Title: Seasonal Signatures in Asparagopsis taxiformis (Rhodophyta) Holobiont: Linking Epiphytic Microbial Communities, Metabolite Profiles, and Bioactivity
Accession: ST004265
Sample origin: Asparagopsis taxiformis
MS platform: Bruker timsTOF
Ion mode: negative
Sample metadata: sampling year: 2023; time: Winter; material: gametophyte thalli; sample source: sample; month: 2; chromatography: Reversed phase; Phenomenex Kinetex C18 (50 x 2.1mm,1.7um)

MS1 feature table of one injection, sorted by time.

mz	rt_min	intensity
826.4807	7.16	2.4e3
444.7949	7.16	2.4e3
828.4789	7.16	2.3e3
384.7576	7.16	2.3e3
758.4174	7.16	2.1e3
704.5827	7.16	1.5e3
682.5074	7.19	7.4e3
522.5506	7.19	5.0e3
524.5492	7.19	4.7e3
668.6449	7.19	1.7e3
162.9602	7.19	1.4e3
293.1775	7.22	6.0e3
320.7590	7.22	1.5e3
670.5962	7.22	1.4e3
274.8574	7.25	5.8e3
270.8615	7.25	5.7e3
250.7538	7.25	4.4e3
252.7519	7.25	4.3e3
686.6561	7.25	2.9e3
690.6525	7.25	2.8e3
508.6571	7.25	2.3e3
248.7564	7.25	1.8e3
320.7400	7.25	1.8e3
510.7401	7.25	1.6e3
118.9267	7.25	1.6e3
416.6643	7.25	1.6e3
570.7069	7.25	1.5e3
254.7499	7.25	1.5e3
592.6110	7.25	1.3e3
418.6615	7.27	5.1e3
420.6588	7.27	4.6e3
688.6534	7.27	4.1e3
564.6928	7.27	3.5e3
422.6566	7.27	2.1e3
366.7280	7.27	2.1e3
556.7003	7.27	2.0e3
318.7413	7.27	2.0e3
383.2443	7.27	1.9e3
312.8220	7.27	1.7e3
217.8365	7.27	1.7e3
492.6431	7.27	1.6e3
638.5270	7.27	1.5e3
319.2311	7.27	1.4e3
642.7074	7.27	1.3e3
562.6952	7.29	7.1e3
558.6990	7.29	5.9e3
710.5335	7.29	5.3e3
520.6533	7.29	4.6e3
712.5432	7.29	4.4e3
708.5367	7.29	3.1e3
522.6508	7.29	3.1e3
720.5397	7.29	2.9e3
796.4694	7.29	2.6e3
840.3222	7.29	2.6e3
622.6036	7.29	2.6e3
798.4670	7.29	2.5e3
510.6552	7.29	1.8e3
674.6512	7.29	1.8e3
676.6511	7.29	1.7e3
752.5197	7.29	1.5e3
598.6683	7.29	1.3e3
754.5183	7.29	1.3e3
800.4643	7.31	1.8e3
628.9103	7.31	1.6e3
642.6209	7.33	7.5e3
640.6228	7.33	6.1e3
638.6263	7.33	2.8e3
536.7204	7.33	2.4e3
630.9081	7.33	2.2e3
594.7261	7.33	1.9e3
538.7183	7.33	1.8e3
672.5954	7.33	1.6e3
650.6521	7.36	7.4e3
652.6503	7.36	7.2e3
732.5582	7.36	7.2e3
668.6630	7.36	5.9e3
662.6695	7.36	5.8e3
690.5671	7.36	5.6e3
682.5743	7.36	5.6e3
524.7212	7.36	5.4e3
644.6192	7.36	4.5e3
736.5598	7.36	4.4e3
654.6477	7.36	4.4e3
784.5693	7.36	4.3e3
730.5594	7.36	4.1e3
776.5796	7.36	4.1e3
648.6547	7.36	4.0e3
522.7228	7.36	3.4e3
530.7672	7.36	3.0e3
494.7915	7.36	2.4e3
660.6696	7.36	2.2e3
670.6583	7.36	1.5e3
636.6225	7.36	1.4e3
690.2842	7.36	1.2e3
532.7654	7.38	2.4e3
221.1186	7.38	2.2e3
578.7137	7.40	7.4e3
225.1864	7.40	4.6e3
548.8822	7.40	4.2e3
546.8851	7.40	2.8e3
572.7188	7.40	2.5e3
580.7124	7.40	2.1e3
440.7441	7.42	2.3e3
442.7419	7.42	2.0e3
796.5692	7.42	1.9e3
908.3481	7.44	2.2e3
798.5663	7.44	1.8e3
158.9393	7.44	1.6e3
519.6682	7.46	2.2e3
546.7269	7.46	2.1e3
524.6837	7.46	1.9e3
421.1018	7.46	1.8e3
522.6844	7.46	1.6e3
526.6819	7.46	1.4e3
592.7276	7.46	1.4e3
262.8382	7.46	1.4e3
654.5671	7.48	6.3e3
648.5732	7.48	5.7e3
656.5647	7.48	2.8e3
653.3018	7.48	2.5e3
656.6451	7.48	2.0e3
690.6664	7.48	1.4e3
508.6563	7.48	1.4e3
213.1862	7.50	4.4e3
588.6549	7.50	2.7e3
215.8381	7.50	1.9e3
642.5224	7.50	1.8e3
416.6638	7.50	1.6e3
752.5039	7.53	6.2e3
750.5058	7.53	6.0e3
552.6792	7.53	4.9e3
748.5079	7.53	4.5e3
542.6602	7.53	4.3e3
554.6782	7.53	3.4e3
712.5336	7.53	3.3e3
317.2163	7.53	3.1e3
790.4591	7.53	3.0e3
800.4500	7.53	2.9e3
550.6816	7.53	2.8e3
628.6101	7.53	2.8e3
746.5084	7.53	2.4e3
602.5784	7.53	2.3e3
844.4401	7.53	2.2e3
470.7551	7.53	2.1e3
490.6462	7.53	2.1e3
172.8833	7.53	2.0e3
472.7540	7.53	2.0e3
492.6449	7.53	1.9e3
170.8857	7.53	1.7e3
374.6704	7.53	1.3e3
540.7155	7.53	1.3e3
140.9379	7.53	1.3e3
170.8452	7.56	7.1e3
534.6683	7.56	5.0e3
391.2525	7.56	4.2e3
754.5024	7.56	3.1e3
600.5799	7.56	2.8e3
842.4419	7.56	2.7e3
490.6771	7.56	2.7e3
498.6708	7.56	2.6e3
352.8498	7.56	2.4e3
474.7680	7.56	2.2e3
840.4435	7.56	2.0e3
638.5518	7.56	1.4e3
322.7578	7.56	1.3e3
732.4958	7.56	1.3e3
556.6748	7.56	1.2e3
451.2734	7.58	6.4e3
217.0038	7.58	1.2e3
174.8411	7.61	7.0e3
512.6569	7.61	1.6e3
422.6566	7.61	1.5e3
160.9221	7.61	1.4e3
498.7407	7.62	2.5e3
297.2436	7.62	2.5e3
514.6542	7.62	1.8e3
500.7386	7.62	1.7e3
674.6305	7.62	1.6e3
858.4874	7.64	2.2e3
616.7053	7.64	2.2e3
860.4838	7.64	1.9e3
464.6655	7.66	1.6e3
774.5629	7.66	1.6e3
723.5743	7.66	1.5e3
562.6009	7.68	7.3e3
556.6067	7.68	6.9e3
476.3414	7.68	4.0e3
820.5062	7.68	3.0e3
822.5028	7.68	2.7e3
226.1815	7.68	2.3e3
778.5552	7.68	2.0e3
664.6535	7.68	1.9e3
824.5010	7.68	1.8e3
554.7678	7.71	3.5e3
315.1965	7.71	3.3e3
552.7698	7.71	2.8e3
508.7276	7.71	1.9e3
574.6591	7.71	1.1e3
556.7654	7.72	2.9e3
590.6526	7.72	2.3e3
586.6550	7.72	1.3e3
344.9996	7.72	1.2e3
520.6710	7.74	1.2e3
281.2486	7.76	3.7e3
710.5347	7.76	2.1e3
103.0039	7.76	2.0e3
416.6814	7.76	1.7e3
652.5309	7.76	1.2e3
472.7695	7.78	2.5e3
726.5304	7.78	2.3e3
484.7698	7.78	2.0e3
486.7683	7.78	2.0e3
672.6516	7.78	1.7e3
372.6730	7.78	1.3e3
180.8424	7.78	1.3e3
620.6060	7.80	3.7e3
674.6519	7.80	2.8e3
357.2539	7.80	2.6e3
676.6491	7.80	2.3e3
204.9134	7.80	1.3e3
618.6077	7.83	6.8e3
263.1656	7.83	3.5e3
510.7414	7.85	5.7e3
508.7430	7.85	3.5e3
578.7297	7.85	2.6e3
556.7293	7.85	2.3e3
162.9203	7.85	1.5e3
506.7106	7.85	1.2e3
512.7393	7.87	3.4e3
638.6531	7.87	2.4e3
558.7262	7.87	2.2e3
580.7298	7.87	2.1e3
274.9929	7.87	1.8e3
678.6454	7.87	1.3e3
433.2600	7.89	4.4e3
586.6696	7.89	3.3e3
636.5571	7.89	1.3e3
672.5906	7.91	3.9e3
670.5923	7.91	3.5e3
674.5900	7.91	3.1e3
596.6622	7.91	2.8e3
628.6413	7.91	2.1e3
388.1557	7.91	1.5e3
742.5619	7.93	4.7e3
430.8146	7.93	2.4e3
598.5813	7.93	2.3e3
694.6163	7.96	3.3e3
696.6131	7.96	2.0e3
562.7365	7.96	2.0e3
564.7333	7.96	1.5e3
774.5444	7.96	1.5e3
512.7556	7.98	6.0e3
640.5507	7.98	5.3e3
596.5621	7.98	4.9e3
638.6325	7.98	4.4e3
514.7544	7.98	4.4e3
642.5493	7.98	3.4e3
590.5677	7.98	3.2e3
692.6178	7.98	3.1e3
576.7180	7.98	2.0e3
642.6620	7.98	1.8e3
644.6582	7.98	1.6e3
784.4336	7.98	1.6e3
574.7168	7.98	1.5e3
690.6212	7.98	1.4e3
640.6308	8.00	4.1e3
674.4903	8.00	3.9e3
676.4880	8.00	3.6e3
118.9267	8.00	2.1e3
738.4480	8.00	2.1e3
734.4511	8.00	1.4e3
284.7418	8.03	7.3e3
288.7381	8.03	6.8e3
722.4346	8.03	6.4e3
632.5186	8.03	6.3e3
716.4412	8.03	5.6e3
766.4255	8.03	5.6e3
768.4234	8.03	5.3e3
414.7645	8.03	4.8e3
578.5966	8.03	4.5e3
764.4271	8.03	4.2e3
416.7625	8.03	4.1e3
572.6014	8.03	3.9e3
690.5015	8.03	3.9e3
672.4919	8.03	2.9e3
736.4495	8.03	2.1e3
412.7500	8.03	2.0e3
724.4336	8.03	1.9e3
804.4784	8.03	1.5e3
732.4950	8.06	1.2e3
688.5862	8.08	2.2e3
277.2177	8.10	3.0e3
508.7262	8.10	2.1e3
666.5804	8.10	1.9e3
586.6546	8.10	1.5e3
367.1633	8.10	1.2e3
670.5765	8.12	6.2e3
668.5786	8.12	4.9e3
672.5752	8.12	3.9e3
136.8776	8.12	2.0e3
674.5748	8.12	2.0e3
506.7272	8.12	1.8e3
624.6184	8.12	1.5e3
640.6449	8.13	2.5e3
626.6150	8.13	1.8e3
489.2703	8.13	1.4e3
461.3634	8.15	5.8e3
582.6042	8.15	3.1e3
584.6044	8.15	2.8e3
666.5436	8.15	2.4e3
664.5475	8.15	1.8e3
586.6147	8.15	1.8e3
668.5436	8.15	1.7e3
632.6754	8.15	1.6e3
644.6456	8.15	1.5e3
642.6421	8.17	2.3e3
441.2654	8.20	5.9e3
138.8753	8.20	2.6e3
818.4949	8.20	2.6e3
732.5749	8.20	2.5e3
816.4947	8.20	2.3e3
367.2282	8.20	1.8e3
140.9380	8.20	1.8e3
734.5705	8.22	6.6e3
487.1848	8.22	6.2e3
499.2103	8.22	6.0e3
680.6188	8.22	5.6e3
674.6249	8.22	4.8e3
533.1307	8.22	3.8e3
497.2121	8.22	3.6e3
614.7075	8.22	3.4e3
616.7051	8.22	3.3e3
334.9114	8.22	3.3e3
774.5565	8.22	3.0e3
772.5530	8.22	2.6e3
770.5553	8.22	2.5e3
531.1326	8.22	2.4e3
778.5550	8.22	2.0e3
612.7096	8.22	1.9e3
676.6230	8.25	7.3e3
642.6598	8.25	5.4e3
496.8064	8.25	4.3e3
664.6524	8.25	3.4e3
654.6593	8.25	3.2e3
640.6565	8.25	2.9e3
820.4994	8.25	2.6e3
776.5560	8.25	2.3e3
516.6112	8.28	7.0e3
522.6057	8.28	6.3e3
430.8140	8.28	5.4e3
644.6596	8.28	5.1e3
428.8166	8.28	5.1e3
498.8053	8.28	4.2e3
636.6370	8.28	4.2e3
634.6395	8.28	3.1e3
510.7407	8.28	2.6e3
646.6591	8.28	2.3e3
221.1548	8.28	1.6e3
654.5262	8.31	6.1e3
656.5240	8.31	3.0e3
648.5325	8.31	2.9e3
590.6135	8.31	2.4e3
505.3522	8.31	2.0e3
588.6152	8.31	2.0e3
217.8363	8.31	1.2e3
435.2748	8.36	3.7e3
443.1411	8.36	1.8e3
325.9012	8.38	5.4e3
499.1936	8.38	2.1e3
559.2134	8.38	2.0e3
535.1696	8.41	3.0e3
184.8636	8.41	1.4e3
469.2385	8.41	1.1e3
221.0674	8.41	1.0e3
549.2373	8.42	5.7e3
303.2330	8.44	1.8e3
591.3539	8.44	1.5e3
127.0018	8.44	1.5e3
134.9733	8.44	1.2e3
372.6727	8.46	5.4e3
370.6746	8.46	3.9e3
374.6707	8.46	3.7e3
696.6145	8.48	1.4e3
756.5321	8.50	4.1e3
310.2395	8.50	3.9e3
758.5295	8.50	3.1e3
760.5268	8.50	1.5e3
752.5362	8.50	1.4e3
770.9522	8.52	7.1e3
638.6314	8.52	5.0e3
766.9569	8.52	4.6e3
754.5358	8.52	3.0e3
642.6272	8.52	2.0e3
818.4858	8.52	1.5e3
640.6296	8.55	5.1e3
796.4842	8.55	4.0e3
806.4759	8.55	3.5e3
636.6344	8.55	2.7e3
489.2691	8.55	1.6e3
545.1994	8.58	3.4e3
